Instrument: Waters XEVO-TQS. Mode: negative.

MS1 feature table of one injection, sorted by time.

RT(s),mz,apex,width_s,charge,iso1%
661,135.655,1.6e6,40,-,-
661,136.808,1.2e6,26,-,-
661,232.967,1.1e6,26,-,-
661,185.016,1.1e6,21,-,-
664,268.818,1.7e6,45,-,-
664,241.162,1.6e6,37,-,-
664,185.208,1.5e6,32,-,-
664,184.824,1.4e6,34,-,-
667,138.024,1.0e6,18,-,-
669,283.926,1.6e6,126,-,-
669,452.414,1.5e6,18,-,-
669,198.909,1.4e6,24,-,-
669,284.118,1.3e6,32,-,-
669,452.222,1.3e6,50,-,-
669,280.917,1.2e6,21,-,-
669,241.098,1.2e6,26,-,-
669,89.110,1.2e6,13,-,-
669,422.008,1.1e6,26,-,-
672,156.783,1.4e6,21,-,-
672,136.232,1.1e6,24,-,-
675,269.138,1.5e6,105,-,-
675,479.555,1.5e6,37,-,-
675,248.972,9.3e5,24,-,-
677,421.944,1.7e6,26,-,-
677,452.158,1.5e6,16,-,-
677,136.104,1.3e6,21,-,-
677,292.761,1.3e6,32,-,-
677,136.872,1.3e6,13,-,-
677,123.939,1.3e6,50,-,-
677,267.346,1.2e6,55,-,-
677,89.046,1.2e6,16,-,-
677,248.780,1.1e6,29,-,-
677,165.042,9.3e5,18,-,-
680,117.153,1.7e6,21,-,-
680,116.961,1.5e6,42,-,-
680,136.168,1.4e6,66,-,-
680,366.827,1.0e6,21,-,-
682,284.310,1.6e6,111,-,-
682,451.774,1.5e6,71,-,-
682,123.747,1.5e6,34,-,-
682,133.991,1.5e6,82,-,-
682,367.147,1.4e6,37,-,-
682,158.960,1.1e6,21,-,-
682,422.072,1.1e6,18,-,-
685,311.198,1.7e6,21,-,-
685,478.979,1.7e6,61,-,-
685,152.301,1.6e6,29,-,-
685,256.526,1.5e6,26,-,-
685,119.137,1.4e6,50,-,-
685,269.394,1.3e6,21,-,-
685,325.153,8.1e5,21,-,-
688,158.832,1.7e6,21,-,-
688,269.202,1.3e6,58,-,-
688,248.844,1.2e6,26,-,-
690,134.183,1.4e6,26,-,-
690,227.078,1.1e6,40,-,-
690,133.863,7.9e5,18,-,-
693,172.916,1.2e6,53,-,-
693,135.591,9.7e5,13,-,-
693,451.838,9.4e5,26,-,-
696,451.710,1.7e6,24,-,-
696,137.128,1.3e6,37,-,-
696,135.719,1.2e6,21,-,-
696,181.175,1.2e6,29,-,-
696,248.652,9.1e5,37,-,-
698,576.148,1.4e6,42,-,-
698,366.955,1.2e6,18,-,-
698,172.596,1.1e6,34,-,-
698,281.301,9.5e5,24,-,-
701,184.760,1.7e6,32,-,-
701,137.000,1.7e6,50,-,-
701,200.958,1.5e6,34,-,-
701,276.948,1.3e6,16,-,-
701,267.282,1.2e6,21,-,-
701,268.946,1.1e6,29,-,-
701,264.593,9.3e5,21,-,-
704,248.780,1.4e6,29,-,-
704,169.011,1.3e6,76,-,-
704,151.597,1.1e6,21,-,-
706,137.192,1.7e6,24,-,-
706,136.040,1.6e6,50,-,-
706,632.476,1.6e6,26,-,-
706,253.133,1.5e6,21,-,-
706,632.156,1.3e6,21,-,-
706,136.232,1.2e6,16,-,-
706,200.701,1.0e6,18,-,-
709,173.044,1.4e6,37,-,-
709,146.539,1.3e6,37,-,-
709,241.098,1.3e6,24,-,-
709,134.823,1.1e6,26,-,-
711,266.577,1.6e6,182,-,-
711,367.403,1.2e6,53,-,-
711,576.084,1.2e6,40,-,-
711,248.588,1.2e6,21,-,-
714,632.092,1.7e6,21,-,-
714,157.103,1.6e6,74,-,-
714,152.301,1.3e6,34,-,-
714,576.276,1.2e6,13,-,-
714,88.982,1.1e6,18,-,-
714,252.813,1.1e6,21,-,-
714,297.370,8.6e5,18,-,-
717,173.108,1.6e6,26,-,-
717,266.705,1.6e6,26,-,-
717,146.923,1.5e6,40,-,-
717,576.404,1.4e6,34,-,-
717,147.051,1.2e6,21,-,-
717,452.350,9.5e5,24,-,-
719,156.911,1.6e6,71,-,-
719,422.008,1.1e6,26,-,-
722,269.266,1.7e6,24,-,-
722,89.110,1.4e6,29,-,-
722,174.645,1.4e6,16,-,-
722,147.179,1.2e6,21,-,-
725,275.028,1.3e6,29,-,-
725,284.502,1.2e6,42,-,-
725,157.167,1.2e6,18,-,-
725,298.714,1.0e6,32,-,-
727,367.340,1.6e6,55,-,-
727,479.683,1.5e6,13,-,-
727,141.353,1.4e6,21,-,-
727,576.212,1.4e6,84,-,-
727,138.088,1.3e6,26,-,-
727,95.192,1.0e6,18,-,-
727,146.795,8.2e5,13,-,-
730,498.247,1.5e6,26,-,-
730,691.235,9.3e5,26,-,-
733,114.464,1.6e6,18,-,-
733,88.918,1.5e6,53,-,-
733,201.278,1.4e6,34,-,-
733,240.906,1.3e6,34,-,-
733,227.014,1.3e6,26,-,-
733,61.451,1.2e6,26,-,-
733,136.616,1.2e6,32,-,-
733,576.020,1.1e6,37,-,-
735,117.153,1.6e6,45,-,-
735,477.635,1.2e6,66,-,-
738,264.849,1.7e6,47,-,-
738,116.704,1.7e6,113,-,-
738,172.980,1.6e6,18,-,-
738,175.157,1.5e6,37,-,-
738,89.174,1.3e6,40,-,-
738,123.747,1.2e6,34,-,-
738,151.533,1.1e6,16,-,-
740,264.593,1.4e6,24,-,-
740,168.883,1.3e6,21,-,-
740,217.475,1.3e6,47,-,-
740,299.098,1.0e6,16,-,-
740,296.858,7.8e5,24,-,-
740,116.576,7.6e5,26,-,-
743,266.513,1.6e6,24,-,-
743,264.721,1.5e6,58,-,-
743,136.680,1.2e6,37,-,-
743,201.342,1.2e6,26,-,-
743,339.109,8.8e5,18,-,-
743,274.580,7.7e5,26,-,-
746,172.596,1.7e6,32,-,-
746,248.716,1.1e6,13,-,-
746,422.520,1.1e6,29,-,-
748,267.025,1.7e6,50,-,-
748,298.778,1.5e6,45,-,-
748,172.532,1.1e6,18,-,-
751,217.731,1.2e6,13,-,-
751,269.074,1.2e6,47,-,-
751,160.944,9.6e5,21,-,-
754,116.640,1.4e6,47,-,-
754,160.880,1.4e6,18,-,-
754,451.838,1.1e6,32,-,-
754,422.136,1.0e6,21,-,-
754,123.811,9.7e5,24,-,-
756,158.960,1.5e6,26,-,-
756,136.552,1.5e6,24,-,-
756,479.555,1.5e6,18,-,-
756,172.916,1.4e6,24,-,-
756,88.598,1.2e6,50,-,-
756,265.233,1.1e6,18,-,-
756,173.108,1.0e6,24,-,-
756,119.137,9.8e5,24,-,-
756,174.517,8.7e5,32,-,-
759,217.987,1.4e6,87,-,-
759,157.167,1.3e6,53,-,-
759,138.024,1.2e6,29,-,-
759,268.946,1.1e6,40,-,-
759,576.404,8.0e5,26,-,-
761,632.732,1.7e6,16,-,-
761,136.872,1.4e6,50,-,-
761,367.211,1.0e6,37,-,-
761,576.340,9.6e5,26,-,-
761,422.072,9.2e5,34,-,-
761,88.982,8.7e5,21,-,-
764,147.115,1.7e6,63,-,-
764,61.451,1.6e6,47,-,-
764,146.987,1.6e6,24,-,-
764,256.590,1.6e6,34,-,-
764,269.202,1.5e6,32,-,-
764,283.926,1.2e6,16,-,-
764,137.256,9.8e5,21,-,-
767,220.740,1.6e6,24,-,-
767,284.502,1.6e6,16,-,-
767,137.128,1.5e6,37,-,-
767,174.773,1.4e6,61,-,-
767,171.380,1.4e6,34,-,-
767,174.581,1.3e6,26,-,-
767,268.882,1.2e6,13,-,-
769,159.024,1.6e6,16,-,-
769,135.015,1.6e6,16,-,-
769,156.847,1.4e6,108,-,-
769,146.731,1.3e6,34,-,-
769,135.975,1.3e6,24,-,-
769,138.152,1.0e6,26,-,-
772,174.709,1.7e6,29,-,-
772,158.896,1.6e6,50,-,-
772,119.073,1.6e6,34,-,-
772,170.996,1.6e6,50,-,-
772,156.591,1.5e6,37,-,-
772,293.145,1.4e6,16,-,-
772,124.067,1.3e6,55,-,-
772,284.438,1.3e6,32,-,-
772,116.704,1.2e6,16,-,-
772,123.939,1.1e6,24,-,-
775,451.710,1.6e6,76,-,-
775,283.798,1.3e6,47,-,-
775,248.780,1.2e6,53,-,-
775,632.348,1.1e6,37,-,-
775,269.138,1.0e6,37,-,-
777,156.783,1.5e6,45,-,-
777,116.833,1.5e6,53,-,-
777,248.844,1.2e6,42,-,-
777,116.576,1.2e6,24,-,-
780,89.046,1.7e6,16,-,-
780,265.105,1.6e6,40,-,-
780,123.811,1.4e6,63,-,-
780,158.703,1.3e6,71,-,-
780,118.817,1.1e6,34,-,-
780,576.276,1.1e6,21,-,-
780,240.842,1.0e6,32,-,-
783,135.719,1.5e6,18,-,-
783,89.238,1.2e6,45,-,-
783,135.655,1.1e6,29,-,-
783,274.836,9.6e5,18,-,-
785,125.796,1.7e6,24,-,-
785,151.597,1.6e6,103,-,-
785,135.911,1.6e6,13,-,-
785,168.883,1.5e6,45,-,-
785,248.652,1.4e6,26,-,-
788,499.143,1.6e6,137,-,-
788,264.849,1.5e6,29,-,-
788,158.960,1.4e6,45,-,-
788,292.825,1.2e6,40,-,-
790,160.944,1.7e6,24,-,-
790,249.036,1.6e6,29,-,-
790,114.528,1.3e6,29,-,-
793,93.272,1.3e6,21,-,-
793,174.837,1.1e6,18,-,-
793,88.662,9.0e5,16,-,-
796,170.804,1.7e6,87,-,-
796,160.816,1.7e6,16,-,-
796,240.906,1.7e6,26,-,-
796,217.923,1.6e6,26,-,-
796,174.901,1.6e6,21,-,-
796,119.073,1.3e6,61,-,-
798,241.418,1.4e6,18,-,-
798,298.970,9.9e5,18,-,-
798,268.754,9.5e5,18,-,-
801,168.627,1.5e6,63,-,-
801,201.214,1.5e6,21,-,-
801,134.567,1.3e6,29,-,-
801,265.297,1.2e6,26,-,-
801,170.484,1.2e6,21,-,-
804,498.375,1.7e6,116,-,-
804,168.499,1.3e6,53,-,-
804,140.457,1.2e6,13,-,-
806,134.951,1.5e6,34,-,-
806,159.152,1.4e6,13,-,-
806,88.726,1.4e6,26,-,-
806,282.582,1.4e6,18,-,-
806,264.657,1.2e6,21,-,-
806,92.567,1.0e6,18,-,-
809,172.468,1.7e6,74,-,-
809,168.819,1.5e6,40,-,-
809,136.744,1.4e6,132,-,-
809,268.882,1.4e6,29,-,-
809,632.348,1.4e6,29,-,-
809,157.039,1.2e6,21,-,-
809,123.875,1.1e6,29,-,-
809,156.847,1.1e6,16,-,-
812,116.640,1.6e6,53,-,-
812,201.022,1.4e6,53,-,-
812,452.030,1.1e6,21,-,-
814,171.316,1.5e6,34,-,-
814,135.655,1.4e6,21,-,-
814,266.577,1.4e6,58,-,-
814,92.631,1.3e6,37,-,-
814,422.200,9.4e5,18,-,-
817,293.209,1.5e6,53,-,-
817,269.010,1.4e6,32,-,-
817,158.575,1.3e6,21,-,-
817,135.911,1.1e6,26,-,-
819,201.086,1.4e6,13,-,-
819,298.906,1.3e6,18,-,-
819,366.763,1.3e6,47,-,-
819,632.284,9.8e5,24,-,-
822,157.103,1.7e6,32,-,-
822,284.566,1.4e6,32,-,-
822,151.533,1.1e6,18,-,-
827,170.612,1.7e6,26,-,-
827,267.089,1.5e6,63,-,-
827,135.719,1.5e6,47,-,-
827,174.965,1.3e6,16,-,-
827,164.658,1.2e6,61,-,-
827,171.380,1.1e6,29,-,-
827,170.484,9.3e5,21,-,-
827,299.098,9.3e5,21,-,-
827,276.820,8.7e5,16,-,-
827,168.563,8.4e5,26,-,-
830,114.400,1.2e6,21,-,-
830,134.823,1.2e6,55,-,-
830,174.773,1.0e6,16,-,-
830,276.884,9.9e5,16,-,-
830,165.106,8.7e5,26,-,-
833,124.003,1.6e6,26,-,-
833,125.988,1.4e6,50,-,-
833,217.475,1.3e6,58,-,-
835,146.603,1.7e6,26,-,-
835,165.298,1.5e6,26,-,-
835,156.911,1.0e6,24,-,-
835,421.880,9.1e5,21,-,-
835,160.880,8.7e5,16,-,-
838,114.528,1.7e6,55,-,-
838,146.539,1.7e6,32,-,-
838,200.765,1.2e6,82,-,-
838,136.168,1.1e6,26,-,-
838,265.425,1.0e6,16,-,-
841,120.866,1.3e6,13,-,-
843,264.593,1.6e6,16,-,-
843,265.361,1.6e6,34,-,-
843,422.520,1.5e6,13,-,-
843,227.206,1.5e6,24,-,-
843,201.086,1.2e6,16,-,-
843,116.704,1.1e6,11,-,-
843,227.334,1.1e6,13,-,-
846,256.526,1.7e6,76,-,-
846,171.444,1.4e6,40,-,-
846,164.593,1.4e6,18,-,-
846,146.475,1.0e6,18,-,-
846,226.886,9.0e5,29,-,-
848,499.207,1.7e6,21,-,-
848,264.913,1.6e6,45,-,-
848,147.244,1.4e6,50,-,-
848,158.896,1.4e6,42,-,-
848,293.081,1.4e6,32,-,-
848,135.527,1.3e6,40,-,-
848,89.238,1.2e6,21,-,-
848,174.837,1.1e6,24,-,-
848,264.721,1.0e6,16,-,-
848,168.435,8.2e5,32,-,-
851,136.808,1.7e6,29,-,-
851,367.147,1.4e6,18,-,-
854,200.894,1.6e6,50,-,-
854,274.580,1.6e6,18,-,-
854,241.290,1.3e6,13,-,-
854,266.513,9.1e5,32,-,-
856,269.074,1.7e6,103,-,-
856,366.891,1.4e6,24,-,-
856,136.232,1.3e6,18,-,-
856,275.028,1.1e6,29,-,-
856,93.272,1.1e6,11,-,-
859,158.703,1.1e6,29,-,-
859,298.906,1.1e6,16,-,-
864,136.168,1.4e6,16,-,-
864,168.499,1.2e6,18,-,-
864,249.100,1.2e6,32,-,-
864,150.381,9.9e5,29,-,-
864,121.122,9.3e5,16,-,-
864,422.328,8.5e5,21,-,-
867,137.256,1.6e6,29,-,-
867,135.015,1.4e6,66,-,-
867,123.875,1.4e6,40,-,-
867,201.214,1.3e6,16,-,-
867,298.842,1.1e6,11,-,-
867,123.683,1.1e6,32,-,-
872,88.790,1.2e6,74,-,-
872,171.316,1.1e6,13,-,-
875,89.046,1.3e6,76,-,-
875,170.484,1.0e6,26,-,-
875,174.645,1.0e6,16,-,-
875,196.924,8.9e5,24,-,-
877,159.024,1.7e6,21,-,-
877,124.067,1.5e6,26,-,-
877,632.092,1.3e6,29,-,-
880,248.972,1.6e6,29,-,-
880,292.889,1.2e6,18,-,-
883,138.024,1.4e6,21,-,-
